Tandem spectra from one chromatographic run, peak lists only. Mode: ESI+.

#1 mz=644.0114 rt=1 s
540.0090 5
602.0247 20
644.0115 100

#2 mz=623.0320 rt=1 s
289.9321 4
331.9455 9
351.9521 7
393.9642 18
413.9705 13
415.9667 12
455.9828 17
457.9783 5
475.9897 19
477.9854 34
540.0048 91
541.0081 10
558.0154 30
623.0319 100

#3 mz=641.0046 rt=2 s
602.0211 100

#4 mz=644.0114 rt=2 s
602.0225 11
644.0106 100

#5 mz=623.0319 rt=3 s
289.9322 5
331.9449 11
351.9517 7
393.9639 20
413.9713 12
415.9661 12
455.9821 17
457.9795 7
475.9894 18
477.9854 30
540.0041 90
541.0069 9
558.0158 30
623.0314 100

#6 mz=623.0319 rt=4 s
289.9311 5
331.9433 11
351.9501 8
393.9647 19
413.9718 11
415.9662 11
455.9827 16
457.9803 6
475.9888 17
477.9842 32
540.0041 97
541.0062 11
558.0152 30
623.0312 100

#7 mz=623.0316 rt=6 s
289.9326 6
331.9451 11
351.9514 7
393.9640 18
413.9711 11
415.9673 10
455.9834 17
457.9779 6
475.9899 19
477.9852 33
540.0039 91
541.0054 11
558.0154 28
623.0312 100

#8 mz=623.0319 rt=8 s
289.9315 5
331.9449 11
351.9517 7
393.9630 20
413.9710 14
415.9672 13
455.9830 18
457.9772 6
475.9905 21
477.9858 38
540.0038 90
541.0063 11
558.0153 34
623.0316 100

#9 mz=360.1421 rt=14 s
81.0022 5
84.9979 100
86.0014 4
87.0144 4
91.0098 7
96.9994 38
99.0153 7
109.0009 23
115.0121 9
127.0138 70
128.0174 5
145.0266 86
146.0303 4
163.0391 21

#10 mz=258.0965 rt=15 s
71.0400 2
86.0662 25
98.9556 16
104.0792 63
105.0821 3
124.0140 18
124.9746 100
142.9866 2
166.0416 11
184.0542 62
185.0569 3
258.0964 4

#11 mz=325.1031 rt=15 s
69.0009 10
81.0024 7
84.9979 95
87.0130 5
96.9990 22
99.0146 7
109.0002 32
115.0127 10
127.0142 43
130.0246 11
145.0271 31
163.0395 8
175.0375 100
208.0650 6

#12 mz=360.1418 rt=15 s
69.0005 7
72.9961 4
81.0022 6
84.9978 100
86.0014 4
87.0141 3
91.0094 5
96.9996 35
99.0152 8
109.0010 21
115.0124 7
127.0141 54
145.0265 66
163.0385 17

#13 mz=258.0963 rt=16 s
71.0404 2
86.0658 25
98.9555 15
104.0790 62
105.0820 3
124.0136 46
124.9746 100
125.0164 2
125.9780 3
142.9884 3
166.0418 10
184.0543 56
185.0571 2
258.0964 5

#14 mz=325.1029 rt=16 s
69.0000 13
84.9979 100
86.0010 5
87.0129 7
96.9999 36
99.0152 7
103.0107 7
109.0010 22
115.0119 10
127.0135 59
145.0266 31
163.0387 8
175.0368 30
235.0495 5

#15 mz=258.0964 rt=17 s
71.0401 3
86.0660 21
98.9550 16
104.0792 67
105.0823 4
124.0139 88
124.9742 100
130.0251 3
143.0578 3
144.0789 5
166.0418 8
184.0545 55
185.0560 3
258.0951 4

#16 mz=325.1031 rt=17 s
69.0001 6
81.0028 7
84.9976 100
86.0012 10
91.0081 5
96.9992 39
99.0152 9
109.0015 23
115.0126 14
127.0139 43
130.0246 11
145.0265 37
163.0372 11
175.0385 18

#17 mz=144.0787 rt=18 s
84.0510 22
86.0297 4
97.0498 8
98.0679 9
144.0788 100

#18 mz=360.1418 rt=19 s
68.9998 9
81.0021 8
84.9976 100
86.0006 5
91.0092 7
97.0001 25
99.0122 4
109.0005 19
115.0120 10
127.0131 66
145.0262 60
146.0302 6
163.0366 10
180.0651 4

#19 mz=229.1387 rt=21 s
70.0322 15
84.0141 3
84.0504 9
96.0514 6
114.0285 9
114.0645 7
124.0499 5
126.0680 3
140.0477 6
142.0628 100
143.0659 8
165.0816 18
183.0936 7
229.1386 97

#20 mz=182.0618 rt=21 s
77.0064 3
91.0245 100
92.0270 5
95.0199 38
96.0226 3
105.0181 3
107.0214 13
118.0392 7
119.0228 50
120.0266 4
123.0184 43
136.0512 52
137.0530 3
165.0317 3

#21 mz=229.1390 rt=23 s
70.0322 18
84.0509 7
96.0515 10
98.0306 3
114.0285 11
114.0639 4
124.0499 7
138.0673 2
142.0627 100
143.0652 6
165.0804 3
172.0790 2
229.1383 79

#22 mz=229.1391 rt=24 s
70.0320 18
96.0528 4
114.0280 10
114.0646 5
116.0449 2
124.0500 4
126.0650 3
138.0664 2
142.0630 100
143.0658 6
170.0613 6
229.1389 100

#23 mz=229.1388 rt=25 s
70.0320 13
96.0515 7
114.0291 8
114.0651 5
116.0449 3
124.0501 5
138.0664 4
142.0630 100
143.0667 7
170.0617 5
229.1384 76

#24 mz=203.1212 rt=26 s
69.0362 8
84.0134 11
86.0656 100
95.0205 6
96.9979 6
109.0022 9
120.9887 8
130.0391 20
140.0454 8
157.0541 12
164.9807 11
181.9875 6
182.9778 14
200.9840 12

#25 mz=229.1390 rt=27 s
70.0323 19
84.0141 4
96.0526 5
98.0307 4
114.0304 4
124.0498 7
126.0297 4
138.0691 7
142.0624 100
143.0659 8
169.1128 5
170.0607 10
184.0763 4
229.1393 83

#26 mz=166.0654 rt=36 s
77.0064 5
79.0220 4
91.0250 11
93.0404 9
95.0206 2
103.0262 93
104.0303 5
105.0172 3
107.0212 3
119.0460 2
120.0547 100
121.0578 6

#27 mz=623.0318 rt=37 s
289.9323 6
331.9445 10
351.9516 8
393.9636 19
413.9713 14
415.9669 11
455.9821 18
457.9792 6
475.9897 23
477.9864 33
540.0037 90
541.0071 9
558.0148 27
623.0328 100

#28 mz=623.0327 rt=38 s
289.9315 7
331.9445 12
351.9521 9
393.9637 23
413.9702 14
415.9674 13
455.9828 18
457.9776 6
475.9902 23
477.9855 38
540.0046 94
541.0077 11
558.0154 31
623.0313 100

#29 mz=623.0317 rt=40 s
289.9308 6
291.9268 5
331.9431 11
351.9526 9
393.9642 22
413.9710 14
415.9658 13
455.9827 18
475.9891 22
477.9852 35
540.0040 92
541.0058 11
558.0163 30
623.0314 100

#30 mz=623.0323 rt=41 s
289.9315 6
331.9437 12
351.9523 9
393.9639 21
413.9704 13
415.9667 13
455.9833 18
457.9778 6
475.9905 20
477.9862 34
540.0037 87
541.0048 10
558.0153 32
623.0309 100

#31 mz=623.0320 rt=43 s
289.9317 7
290.9146 5
331.9436 12
351.9530 7
393.9638 24
413.9709 13
415.9666 12
455.9832 16
475.9896 24
477.9854 38
540.0040 95
541.0068 9
558.0154 31
623.0316 100

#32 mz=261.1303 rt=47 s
84.0134 100
86.0656 46
102.0263 9
123.0565 5
129.0419 7
131.0613 6
132.0782 25
150.9792 5
174.0350 7
183.0112 9
189.0274 6
197.1112 29
205.0212 5

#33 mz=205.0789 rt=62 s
91.0246 11
115.0287 18
117.0315 22
118.0383 100
119.0420 8
130.0389 14
132.0557 39
142.0406 23
143.0492 48
144.0574 55
146.0373 100
159.0695 14
170.0376 22
188.0492 8

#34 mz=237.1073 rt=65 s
103.0260 14
105.0415 10
107.0215 14
116.0227 14
117.0295 10
120.0548 100
130.0430 7
132.0550 34
144.0207 9
166.0663 9
172.0216 14
173.0220 8
174.0342 11
192.0831 14

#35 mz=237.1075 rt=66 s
91.0241 6
103.0274 12
105.0440 9
115.0311 6
116.0232 20
120.0546 100
129.0472 5
132.0562 61
166.0632 9
172.0200 15
186.9184 5
200.0165 10

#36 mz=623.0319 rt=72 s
289.9316 7
331.9445 11
351.9516 9
393.9644 23
413.9714 14
415.9671 15
455.9830 19
457.9788 6
475.9904 21
477.9854 40
540.0043 100
541.0078 12
558.0159 32
623.0320 99

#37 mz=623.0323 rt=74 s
289.9306 7
331.9441 10
351.9522 10
393.9638 20
413.9707 14
415.9667 14
455.9821 18
457.9789 7
475.9896 20
477.9860 37
540.0039 91
541.0071 10
558.0165 28
623.0320 100

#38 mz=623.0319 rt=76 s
289.9325 8
331.9446 12
351.9531 8
393.9644 24
413.9708 14
415.9664 13
455.9829 20
457.9792 7
475.9901 22
477.9858 35
540.0042 95
541.0077 9
558.0147 30
623.0317 100

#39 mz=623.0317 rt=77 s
289.9316 7
331.9434 11
351.9510 8
393.9644 21
413.9710 12
415.9655 14
455.9830 20
457.9796 5
475.9900 23
477.9853 38
540.0036 94
541.0073 9
558.0146 31
623.0317 100

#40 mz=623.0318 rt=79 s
289.9318 8
331.9446 13
351.9521 10
393.9637 22
413.9714 14
415.9658 13
455.9830 18
457.9798 7
475.9901 20
477.9854 37
540.0042 92
541.0086 11
558.0156 33
623.0320 100

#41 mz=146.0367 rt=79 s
91.0233 23
104.0219 10
117.0320 11
118.0386 9
128.0241 4
146.0373 100

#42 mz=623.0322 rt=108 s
289.9319 5
331.9438 11
351.9520 9
393.9643 23
413.9712 14
415.9659 14
455.9833 17
457.9796 5
475.9895 19
477.9859 34
540.0041 97
541.0070 11
558.0153 31
623.0323 100

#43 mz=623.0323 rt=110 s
289.9304 7
331.9442 12
351.9507 8
353.9475 5
393.9628 22
413.9713 13
415.9669 14
455.9834 18
475.9905 20
477.9852 38
540.0043 94
541.0056 11
558.0161 33
623.0314 100

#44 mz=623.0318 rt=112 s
289.9317 6
331.9445 11
351.9512 8
353.9474 6
393.9642 24
413.9709 15
415.9674 14
455.9840 19
475.9904 20
477.9847 37
540.0043 96
541.0058 11
558.0144 30
623.0320 100

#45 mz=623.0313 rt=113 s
289.9318 8
331.9448 11
351.9514 9
393.9648 22
413.9707 15
415.9666 12
455.9825 20
457.9802 7
475.9902 22
477.9854 42
540.0042 96
541.0066 10
558.0147 33
623.0319 100

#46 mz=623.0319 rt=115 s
289.9319 7
331.9441 13
351.9519 8
393.9639 23
413.9707 14
415.9677 14
455.9837 20
457.9778 7
475.9895 22
477.9850 40
540.0037 96
541.0063 10
558.0150 31
623.0320 100

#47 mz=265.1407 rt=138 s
72.0486 40
73.0510 8
120.0543 100
131.0250 5
166.0659 16
248.0962 5

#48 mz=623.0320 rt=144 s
289.9316 9
331.9441 12
351.9519 9
373.9576 5
393.9637 23
413.9710 16
415.9659 14
455.9832 18
475.9887 22
477.9857 38
540.0040 95
541.0080 11
558.0148 31
623.0316 100

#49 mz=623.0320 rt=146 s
269.9248 7
331.9453 14
351.9514 10
393.9640 23
413.9698 18
415.9661 15
455.9838 21
457.9785 7
475.9897 21
477.9847 43
540.0038 98
541.0062 12
558.0152 35
623.0318 100

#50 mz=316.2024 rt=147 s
81.0380 10
84.0509 9
86.0664 16
87.0247 5
95.0569 10
102.0630 100
103.0659 10
115.0121 10
123.0911 44
128.0824 18
159.0917 17
173.1084 21
201.1035 5
316.2012 24

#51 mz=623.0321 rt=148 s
269.9235 5
289.9312 6
331.9444 10
351.9524 8
393.9638 19
413.9714 12
415.9672 11
455.9838 15
475.9882 19
477.9857 35
540.0040 90
541.0072 8
558.0138 28
623.0308 100

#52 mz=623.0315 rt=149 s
289.9312 6
331.9444 12
351.9506 8
393.9649 23
413.9709 14
415.9664 14
455.9837 18
457.9811 6
475.9897 22
477.9855 33
540.0035 93
541.0063 9
558.0152 31
623.0313 100

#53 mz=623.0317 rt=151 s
289.9315 7
331.9438 11
351.9515 9
393.9631 21
413.9697 14
415.9673 14
455.9830 19
457.9794 8
475.9910 22
477.9856 36
540.0037 96
541.0059 9
558.0140 29
623.0311 100

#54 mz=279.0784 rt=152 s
92.0196 24
95.0309 6
108.0172 51
122.0461 5
123.0528 5
124.0611 100
125.0647 8
155.9892 49
186.0147 29
204.0259 58
206.0211 5
213.0962 20
214.0973 4
279.0762 14

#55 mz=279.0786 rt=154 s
92.0198 28
95.0320 7
108.0169 61
109.0201 4
122.0451 9
123.0533 4
124.0614 100
125.0456 4
125.0644 6
155.9893 42
186.0143 27
204.0258 56
213.0969 21
279.0786 11

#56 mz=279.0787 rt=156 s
92.0201 27
93.0249 3
95.0308 6
108.0168 69
122.0455 10
123.0529 3
124.0613 100
125.0458 4
125.0641 7
155.9895 42
186.0143 26
204.0262 56
213.0971 21
279.0793 12

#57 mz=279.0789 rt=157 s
92.0198 25
95.0312 4
108.0168 67
109.0205 4
110.0324 4
122.0458 11
124.0616 100
125.0460 5
125.0632 5
155.9892 41
186.0138 25
204.0262 49
213.0967 21
279.0786 10

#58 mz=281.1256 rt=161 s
86.0668 17
92.0187 13
103.0258 10
108.0175 19
120.0548 100
124.0612 37
155.9880 24
159.0950 9
180.0817 8
186.0113 17
204.0254 27
213.0954 11
279.0779 10
281.1258 12

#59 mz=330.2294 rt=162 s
72.0473 64
86.0660 20
105.0419 8
116.0786 11
123.0532 10
132.0772 14
158.0395 7
165.0716 8
171.1293 100
173.1091 29
185.1406 6
199.1226 8
231.1532 13
312.1140 7

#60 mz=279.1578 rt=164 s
69.0359 9
86.0656 100
87.0717 9
103.0251 10
120.0549 85
121.0579 12
124.0611 10
147.0572 5
149.0384 6
155.9886 10
166.0653 6
169.0786 6
204.0273 7
213.0972 5

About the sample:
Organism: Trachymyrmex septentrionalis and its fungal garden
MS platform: impact HD
Extract: dichloromethane:methanol 2:1
Material: fungus garden
Latitude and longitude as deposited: 34.59 N, 78.45 W
Dataset: Trachymyrmex septentrionalis fungus gardens - NJ2017-NC2019
